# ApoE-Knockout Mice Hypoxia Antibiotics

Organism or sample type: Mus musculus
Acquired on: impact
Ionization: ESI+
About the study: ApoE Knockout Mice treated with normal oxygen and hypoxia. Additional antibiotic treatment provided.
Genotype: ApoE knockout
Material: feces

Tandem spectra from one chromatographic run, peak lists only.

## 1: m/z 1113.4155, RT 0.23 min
m/z: 126.0569 138.0548 139.0584 144.0678 145.0481 163.0620 168.0652 186.0762 204.0877 205.0925 274.0918 290.0865 336.1363 366.1398 367.1360 407.1637 512.1879 528.1918 529.1991 546.1929 569.2180 690.2538
intensity: 131 446 57 80 45 94 367 238 999 78 100 64 86 433 119 97 63 309 115 49 49 70

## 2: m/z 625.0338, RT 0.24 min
m/z: 331.9551 351.9621 393.9714 413.9763 415.9706 455.9877 475.9919 477.9883 540.0057 541.0073 558.0177 622.0273 623.0313
intensity: 35 33 67 40 49 63 66 103 220 39 90 999 374

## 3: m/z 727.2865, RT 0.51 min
m/z: 121.0288 126.0554 138.0565 144.0681 167.0346 179.0313 186.0766 197.0457 198.0471 201.1242 204.0869 214.0751 217.1190 218.1211 256.0839 274.0910 292.1026 300.1163 300.1595 318.1703 399.1851 506.2424
intensity: 112 233 147 117 250 119 125 187 124 113 213 143 547 151 114 999 212 108 112 110 135 228

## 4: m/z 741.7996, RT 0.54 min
m/z: 121.0259 126.0589 144.0682 167.0347 179.0346 186.0786 189.0860 197.0446 200.1401 204.0868 214.0703 215.0576 228.1333 232.0812 256.0830 274.0927 275.0938 292.1031 293.1001 517.2612 535.2723 536.2747
intensity: 122 227 110 391 122 190 164 267 145 241 206 166 146 126 110 999 114 380 113 156 386 159

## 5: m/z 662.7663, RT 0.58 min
m/z: 121.0292 126.0560 167.0337 179.0338 186.0767 189.0880 189.1237 196.0622 197.0450 204.0878 214.0694 215.0570 232.0798 238.0687 256.0821 270.1437 274.0926 275.0969 292.1039 366.1385 377.2036 495.1796
intensity: 208 250 464 104 186 102 254 131 286 408 104 147 147 123 209 275 999 171 286 184 321 127

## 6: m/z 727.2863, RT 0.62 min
m/z: 121.0284 126.0555 138.0552 167.0348 168.0669 172.0606 179.0359 186.0770 196.0628 197.0452 201.1245 204.0871 215.0572 256.0803 274.0919 275.0959 292.1026 293.1075 300.1203 399.1881 417.1979 506.2408
intensity: 124 160 150 179 167 98 119 307 132 274 98 438 120 127 999 145 282 102 222 180 145 189

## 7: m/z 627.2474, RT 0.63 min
m/z: 121.0287 126.0547 138.0545 144.0658 151.0394 166.0485 167.0351 179.0328 186.0761 189.0872 196.0636 197.0453 204.0868 214.0712 215.0556 274.0919 275.0922 292.1021 306.1633 495.1919 624.0323 625.0398
intensity: 199 344 147 250 164 141 405 156 244 287 134 482 512 202 158 999 192 301 211 135 328 139

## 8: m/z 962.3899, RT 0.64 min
m/z: 126.0552 138.0541 144.0671 168.0655 186.0769 187.0829 189.0867 197.0482 204.0865 205.0894 274.0930 292.1041 293.1039 306.1653 352.1252 366.1405 367.1431 495.1784 509.2415 657.2347 658.2344 962.3845
intensity: 232 184 116 133 448 52 106 87 999 117 631 292 121 340 79 424 77 274 85 296 90 65

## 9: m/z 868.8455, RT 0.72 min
m/z: 121.0294 126.0543 167.0354 168.0669 186.0779 197.0459 204.0896 214.0720 217.1192 232.0798 247.1293 256.0836 274.0926 275.0976 292.1030 555.2416 573.2508 603.2946 604.2970 622.0272 789.3616 790.3622
intensity: 96 97 272 121 140 234 175 92 164 92 106 152 999 216 365 265 222 141 102 101 305 114

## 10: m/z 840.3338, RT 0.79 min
m/z: 121.0278 138.0553 167.0341 179.0325 186.0760 196.0613 197.0445 204.0862 214.0725 217.1189 232.0828 256.0822 274.0933 275.0959 292.1034 310.1368 366.1407 480.2029 498.2201 516.2256 732.3427 733.3423
intensity: 91 100 310 116 97 99 234 270 126 201 100 167 999 119 246 108 101 97 145 112 415 100

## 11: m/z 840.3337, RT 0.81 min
m/z: 121.0275 167.0348 168.0378 168.0682 179.0348 186.0762 196.0618 197.0446 204.0886 215.0603 217.1189 232.0812 256.0821 274.0914 275.0952 292.1022 480.2059 498.2202 516.2296 732.3391 733.3498 734.3439
intensity: 81 158 64 86 129 76 76 125 187 96 208 63 183 999 143 206 172 149 140 209 160 65

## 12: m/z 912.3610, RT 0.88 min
m/z: 121.0275 167.0359 179.0366 186.0757 197.0445 204.0886 215.0556 217.1193 256.0814 274.0927 275.0968 292.1021 472.2042 495.1800 603.2981 624.2559 642.2734 643.2731 660.2803 661.2905 876.3956 877.3961
intensity: 80 153 137 147 87 150 95 119 125 999 195 272 80 86 109 128 118 84 226 86 289 101

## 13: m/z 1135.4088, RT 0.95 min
m/z: 126.0566 138.0549 167.0330 168.0654 186.0754 197.0437 204.0872 205.0912 256.0843 274.0923 275.0952 292.1024 293.1034 366.1383 367.1402 528.1929 657.2348 658.2348 690.2490 755.2833 857.3070 1077.4240
intensity: 104 212 145 368 149 120 999 87 81 788 170 606 137 682 183 183 214 82 78 96 98 95

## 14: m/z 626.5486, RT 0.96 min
m/z: 121.0260 122.0366 126.0565 144.0675 151.0386 168.0677 179.0370 186.0763 197.0467 215.0569 274.0922 275.0899 292.1014 478.9903 539.9948 541.0109 559.0086 567.6967 622.0204 623.0314 624.0338 625.0356
intensity: 101 81 133 80 124 148 110 194 193 90 315 75 141 93 98 213 106 88 75 999 986 185

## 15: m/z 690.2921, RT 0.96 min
m/z: 121.0294 126.0541 138.0564 150.0559 167.0348 179.0349 186.0767 196.0610 197.0443 201.1234 204.0871 214.0699 215.0562 219.1342 232.0829 256.0816 274.0921 292.1022 300.1173 399.1860 417.1973 435.2079
intensity: 170 125 81 76 228 103 171 118 224 110 319 132 104 198 80 121 999 233 120 73 93 365

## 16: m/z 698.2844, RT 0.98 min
m/z: 121.0282 126.0549 167.0345 168.0414 168.0656 179.0343 186.0773 196.0605 197.0448 204.0883 214.0723 215.0554 215.1388 216.1004 217.0855 234.1100 256.0833 274.0915 275.0958 292.1024 448.2363 495.1789
intensity: 133 219 273 87 112 111 265 96 311 210 140 136 101 112 170 182 110 999 187 273 134 94

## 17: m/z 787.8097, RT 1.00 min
m/z: 121.0276 126.0559 154.0497 167.0334 196.0604 197.0437 201.1250 204.0871 214.0709 215.0545 229.1219 256.0821 270.1369 274.0925 275.0953 292.1012 399.1826 417.1929 498.2525 605.3119 606.3137 627.2915
intensity: 83 100 101 119 115 212 97 121 100 139 80 171 106 999 135 339 156 107 156 182 155 84

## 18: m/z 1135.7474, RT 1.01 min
m/z: 121.0278 126.0533 138.0530 167.0352 168.0646 179.0343 184.0581 186.0762 204.0882 215.0596 256.0842 274.0897 275.0955 292.1029 366.1384 367.1440 454.1545 528.1901 657.2339 857.3121 1023.3826 1077.4194
intensity: 111 105 314 277 373 145 112 325 703 105 175 999 132 621 423 125 125 114 219 105 116 109

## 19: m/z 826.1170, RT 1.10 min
m/z: 159.0937 188.0714 189.0737 205.0974 274.0936 540.0081 622.0276 623.0329 624.0344
intensity: 34 323 46 154 37 37 999 152 46

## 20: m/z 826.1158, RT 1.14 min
m/z: 138.0563 146.0603 188.0701 189.0734 204.0889 205.0997 622.0287 623.0322
intensity: 32 73 365 44 32 110 999 177

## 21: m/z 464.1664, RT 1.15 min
m/z: 76.0206 116.0061 130.0665 130.0892 140.0028 146.0611 151.0816 159.0927 176.0212 186.0041 186.0820 188.0699 197.0950 205.0939 219.0163 242.0224 245.0894 248.0792 261.1345 278.0529 292.1039 314.0587
intensity: 90 90 116 104 97 390 102 130 90 94 90 999 123 142 92 109 90 161 97 118 109 132

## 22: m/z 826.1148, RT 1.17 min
m/z: 146.0610 188.0704 189.0721 204.0852 205.0954 206.1015 540.0057 621.9106 622.0269 623.0308
intensity: 59 512 61 42 153 59 41 42 999 137

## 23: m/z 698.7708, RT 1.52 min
m/z: 138.0573 151.0417 167.0335 178.0536 186.0758 196.0636 197.0434 198.0524 204.0835 214.0723 216.0839 229.1075 261.1057 274.0924 292.1075 316.1323 324.1352 325.1378 369.1828 446.2567 449.2058 657.2175
intensity: 123 121 111 111 115 145 111 103 141 143 117 103 111 999 195 203 193 123 137 97 149 125

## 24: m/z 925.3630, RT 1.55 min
m/z: 126.0542 138.0562 160.0422 168.0651 174.0614 179.0374 186.0719 189.0828 204.0879 274.0946 292.1031 306.1653 307.1137 324.1378 325.1413 326.1393 366.1404 368.1259 495.1817 534.2756 535.2776 657.2359
intensity: 148 116 150 250 116 150 146 128 327 359 194 289 264 999 157 150 145 237 117 407 194 129

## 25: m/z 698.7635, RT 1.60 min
m/z: 121.0278 138.0553 167.0332 179.0336 185.0920 186.0747 196.0589 197.0457 204.0868 208.0610 214.0714 228.1345 232.0822 247.1118 256.0829 274.0922 275.0949 292.1030 316.1304 329.1803 446.2590 449.2040
intensity: 193 166 266 201 90 216 99 394 303 91 122 108 95 187 177 999 148 261 166 132 234 188

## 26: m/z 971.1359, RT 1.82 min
m/z: 106.0653 160.0435 174.0553 192.0483 211.0718 333.0914 350.1162 351.1199 622.0285 623.0314
intensity: 228 144 169 195 31 31 330 52 999 130

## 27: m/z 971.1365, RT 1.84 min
m/z: 106.0650 160.0435 174.0556 192.0482 211.0714 274.0904 350.1171 351.1197 622.0285 623.0291
intensity: 207 119 158 182 30 38 302 51 999 121

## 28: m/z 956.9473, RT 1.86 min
m/z: 121.0289 126.0555 138.0550 167.0342 179.0348 186.0768 196.0594 197.0445 204.0876 211.1450 214.0719 215.0560 215.1390 256.0821 274.0924 275.0955 292.1035 293.1059 495.1818 650.3885 751.4363 752.4388
intensity: 55 61 53 129 82 100 43 127 229 37 52 61 94 107 999 146 305 55 46 41 127 40

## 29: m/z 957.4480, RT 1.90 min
m/z: 121.0279 126.0563 138.0549 167.0345 168.0628 179.0344 186.0761 197.0448 204.0876 214.0715 215.0556 215.1400 238.0731 256.0822 274.0925 275.0954 276.0968 292.1017 293.1062 495.1785 751.4318 752.4416
intensity: 45 62 45 117 42 45 108 156 208 49 49 63 41 100 999 93 44 298 58 47 97 53

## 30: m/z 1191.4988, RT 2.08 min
m/z: 337.2530 462.2675 463.2694 464.2669 478.2622 480.2775 481.2805 482.2780 498.2873 499.2904 500.2899 516.2961 517.3013 995.5634 1013.5776 1014.5767 1031.5889 1032.5901 1093.5277 1111.5425 1112.5481 1113.5463
intensity: 115 999 296 69 43 679 188 71 652 176 57 172 40 35 131 65 132 71 41 92 52 33

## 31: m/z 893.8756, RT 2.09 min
m/z: 126.0230 208.0640 319.2406 337.2522 338.2562 462.2668 463.2703 464.2677 480.2764 481.2786 482.2762 498.2864 499.2892 516.2971
intensity: 36 38 48 197 50 999 284 73 356 126 31 243 70 42

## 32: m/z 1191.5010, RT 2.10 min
m/z: 319.2399 337.2524 338.2573 462.2670 463.2693 464.2678 480.2774 481.2806 482.2763 498.2873 499.2893 500.2873 516.2972 517.2997 1013.5783 1014.5734 1015.5744 1031.5854 1032.5917 1033.5881 1093.5271 1111.5424
intensity: 32 147 40 999 363 89 731 227 67 666 203 58 183 55 120 77 32 143 73 48 39 109

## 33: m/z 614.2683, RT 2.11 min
m/z: 126.0226 159.1190 199.1489 208.0638 209.1329 213.1622 227.1438 227.1799 229.1588 319.2415 320.2455 337.2517 338.2556 352.1574 462.2662 463.2696 464.2660 480.2764 481.2803 498.2870
intensity: 132 42 56 106 47 48 93 49 40 134 37 426 122 32 999 277 94 173 66 41

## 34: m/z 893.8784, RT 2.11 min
m/z: 126.0241 175.1133 191.0914 208.0641 234.1465 241.1602 319.2402 320.2475 337.2519 460.2484 462.2670 463.2672 464.2686 476.2458 480.2773 481.2749 482.2784 494.2502 498.2888 499.2932 512.2587 516.2996
intensity: 81 67 52 70 57 67 122 49 381 78 999 295 99 107 596 116 54 86 213 110 77 72

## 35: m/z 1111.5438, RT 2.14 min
m/z: 126.0268 320.1326 320.1599 337.2524 338.2541 355.2662 462.2668 463.2681 464.2725 478.2651 480.1868 480.2757 481.2779 482.2771 498.2847 499.2887 514.2109 516.2954 673.2429 674.2468 1013.5898 1031.5869
intensity: 55 57 118 215 106 59 890 278 85 72 88 999 251 125 422 109 67 85 209 117 56 92

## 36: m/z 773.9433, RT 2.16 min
m/z: 126.0224 159.1173 161.1327 208.0646 319.2415 337.2526 338.2544 355.2620 356.2654 450.2644 462.2670 463.2692 464.2672 480.2772 481.2798 482.2786 498.2878
intensity: 483 45 55 45 71 257 65 154 46 43 540 172 48 999 286 67 120

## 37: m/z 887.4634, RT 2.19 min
m/z: 155.0801 229.1541 233.1252 252.1336 261.1253 263.1403 337.2252 360.1929 365.2191 366.2157 383.2294 384.2309 399.2048 462.2672 478.2628 480.2800 481.2841 627.3451 628.3517 744.4138 772.3977 887.4617
intensity: 104 210 93 118 146 105 323 160 407 87 999 172 98 114 93 481 125 371 147 87 133 527

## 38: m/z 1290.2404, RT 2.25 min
m/z: 337.2518 462.2670 463.2698 464.2679 480.2773 481.2806 482.2794 498.2879 499.2904 500.2884 516.2972 517.3008 518.3020 1031.5874 1032.5886 1033.5864 1034.5895
intensity: 110 999 297 79 705 224 55 523 167 83 285 90 54 305 205 129 58

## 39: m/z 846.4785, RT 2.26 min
m/z: 159.1163 208.0636 213.1605 267.1736 319.2430 331.1907 332.1873 337.2542 338.2578 352.1583 413.2692 462.2654 463.2688 464.2702 465.2769 466.2829 480.2773 481.2787 482.2846 498.2847 500.2847 516.2966
intensity: 66 64 42 106 80 107 55 191 58 44 57 999 234 115 51 44 260 57 50 62 41 47

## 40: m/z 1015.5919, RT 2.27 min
m/z: 319.2434 337.2513 338.2579 462.2670 463.2697 464.2706 480.2757 481.2768 482.2781 498.2870 499.2904 516.2996 517.3012
intensity: 49 197 47 999 361 115 334 120 48 207 84 81 48

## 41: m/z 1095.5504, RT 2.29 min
m/z: 209.1331 319.2422 337.2515 338.2581 352.1552 462.2668 463.2712 464.2738 465.2894 479.2538 480.2759 481.2797 482.2857 483.2985 496.2746 498.2879 499.2913 504.2819 516.2990 517.2986 1015.5883 1016.5977
intensity: 41 55 188 62 38 999 443 198 38 36 476 186 76 45 32 407 177 47 180 43 83 32

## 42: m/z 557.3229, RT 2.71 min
m/z: 84.0804 85.0280 121.1006 130.0504 144.1019 146.0268 159.1221 160.0446 161.1306 171.1170 173.1349 175.1139 190.1678 191.1811 201.1631 255.1103 274.1205 286.1865 335.2198 506.3403 555.3019 557.3244
intensity: 185 188 157 188 304 155 160 144 147 139 129 155 129 185 144 147 155 147 353 193 206 999

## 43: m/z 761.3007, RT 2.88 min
m/z: 159.0912 184.0737 241.1338 299.1398 300.1411 301.1508 457.1594 475.1711 476.1740 477.1760
intensity: 30 366 67 999 169 44 125 677 232 44

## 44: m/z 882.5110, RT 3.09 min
m/z: 86.0932 104.1069 184.0736 185.0790 186.0791 258.1072 318.2989 431.2131 437.1935 438.2080 450.2991 451.2907 468.3074 469.3103 470.3180
intensity: 40 208 794 41 38 33 62 33 42 39 103 34 999 212 60

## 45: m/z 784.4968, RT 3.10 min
m/z: 85.0282 184.0738 311.2212 370.2950 371.2980 372.3034
intensity: 33 109 63 999 218 36

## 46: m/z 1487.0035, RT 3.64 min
m/z: 104.1071 184.0745 496.3406 497.3434 498.3450 991.6707 992.6746 993.6771
intensity: 84 89 999 223 38 478 254 70

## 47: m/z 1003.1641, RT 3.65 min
m/z: 104.1072 105.1103 184.0744 459.2475 460.2538 478.3290 496.3391 497.3427 498.3442 508.3364 510.3586 518.3208 519.3243 520.3276 991.6673 992.6760
intensity: 364 36 348 239 44 80 999 286 67 42 31 716 198 64 123 81

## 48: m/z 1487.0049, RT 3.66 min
m/z: 104.1072 184.0747 478.3306 496.3397 497.3435 498.3459 599.4372 991.6702 992.6724 993.6752
intensity: 130 146 38 999 287 70 33 405 238 64

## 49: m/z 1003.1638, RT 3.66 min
m/z: 86.0998 104.1074 105.1117 184.0742 185.0763 459.2496 460.2522 478.3269 496.3388 497.3438 498.3408 508.3391 510.3560 518.3203 519.3227 520.2815 520.3276 991.6710 992.6689 993.6829
intensity: 39 434 40 493 64 361 58 106 999 302 87 53 63 972 270 30 55 181 92 35

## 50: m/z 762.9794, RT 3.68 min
m/z: 104.1072 105.1121 184.0739 185.0764 459.1892 459.2467 460.2541 515.3147 518.3192 519.3187 760.5757 762.9751
intensity: 212 41 999 121 54 131 67 134 120 46 40 61

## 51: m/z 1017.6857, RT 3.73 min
m/z: 86.0966 104.1058 105.1107 125.0023 126.0956 184.0743 185.0779 266.2828 339.2885 438.2812 459.2483 460.2523 496.3405 496.4118 497.3393 518.3184 522.3527 523.3555 524.3652 536.3784 544.3325 1017.6729
intensity: 39 113 72 44 40 999 80 44 75 46 62 42 482 42 135 144 221 52 43 46 77 94

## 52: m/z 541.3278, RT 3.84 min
m/z: 86.0977 104.1069 146.9826 164.9956 184.0753 339.2912 340.2915 485.2636 486.2671
intensity: 44 337 227 58 46 182 37 999 140

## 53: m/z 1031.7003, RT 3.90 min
m/z: 86.0989 104.1075 184.0740 492.3493 504.3459 510.3543 511.3584 512.3588 522.3549 523.3586 524.3582 532.3339 536.3688 544.3387 545.3432 1031.7037
intensity: 39 483 636 80 106 997 248 69 999 283 75 30 35 108 46 262

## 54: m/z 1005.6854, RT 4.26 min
m/z: 95.0864 103.8468 104.1090 125.0034 184.0739 185.0483 258.1103 465.2415 482.3298 504.3100 507.3604 522.3497 523.3546 524.2709 524.3702 525.3735 526.2890 526.3721 527.2883 546.3521 547.3578 664.6396
intensity: 38 38 85 34 999 52 38 59 46 45 46 57 46 46 704 279 125 98 74 59 41 48

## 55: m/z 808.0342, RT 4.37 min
m/z: 104.1069 105.1131 146.9818 184.0727 198.0889 341.3036 342.3098 487.2793 488.2861 489.2856 513.8120 524.3740 543.3519 543.8373 546.3511 547.2948 547.3533 548.3580 601.5052 623.4905 805.5302 806.5161
intensity: 479 88 246 232 47 74 48 999 305 117 43 52 88 52 981 88 379 82 40 42 74 42

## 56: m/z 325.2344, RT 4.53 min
m/z: 184.2059 186.2219 187.2244
intensity: 130 999 134

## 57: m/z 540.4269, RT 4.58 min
m/z: 84.0783 85.1025 102.0900 103.0953 104.1071 119.0458 123.1156 130.1143 184.0729 187.1428 188.1112 239.1501 242.0071 260.9803 283.2619 340.3207 341.3197 355.3188 366.3365 483.2415 538.3860 540.4295
intensity: 69 58 291 61 63 60 291 69 690 60 80 58 61 69 383 999 300 72 155 60 98 130

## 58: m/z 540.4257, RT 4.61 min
m/z: 102.0894 104.1063 105.1112 123.1160 124.9511 125.0002 184.0740 185.0754 198.0917 202.9899 227.1465 235.2031 283.2648 340.2013 340.3207 341.2990 341.3279 342.3300 366.3344 480.7511 538.3713 540.4314
intensity: 87 152 53 69 45 56 999 101 41 46 52 50 124 49 317 41 97 70 106 41 77 61

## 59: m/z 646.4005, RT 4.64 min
m/z: 199.0209 468.3631 469.3644 470.3686 471.3681 646.4026
intensity: 149 37 999 390 68 60

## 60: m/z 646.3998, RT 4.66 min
m/z: 181.0114 184.0745 199.0238 469.3641 470.3690 471.3690 472.3790 646.4039
intensity: 44 41 181 999 335 81 32 123

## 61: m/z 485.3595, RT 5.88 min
m/z: 174.1058 266.1496 341.3189 342.2944 469.7809 485.3573
intensity: 63 61 50 59 78 999

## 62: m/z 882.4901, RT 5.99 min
m/z: 104.1074 144.0644 146.9868 184.0750 267.9957 283.0277 285.0013 303.9912 305.9805 306.9783 307.9949 313.2561 314.2734 339.2910 415.2065 497.0953 525.2682 537.1558 577.5237 783.5750 880.4936 882.4893
intensity: 53 49 79 92 52 49 49 92 999 166 61 44 61 46 46 50 53 60 44 49 63 162

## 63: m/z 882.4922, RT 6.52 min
m/z: 104.1070 105.1088 123.1170 247.8662 265.9904 267.9966 299.2079 303.9550 303.9836 305.9808 306.9837 307.9780 308.9584 552.1802 577.5269 599.4778 600.2289 603.5314 723.4975 737.4749 782.2043 882.4908
intensity: 66 45 38 37 43 41 41 42 79 999 180 42 40 41 51 40 42 41 42 58 40 275
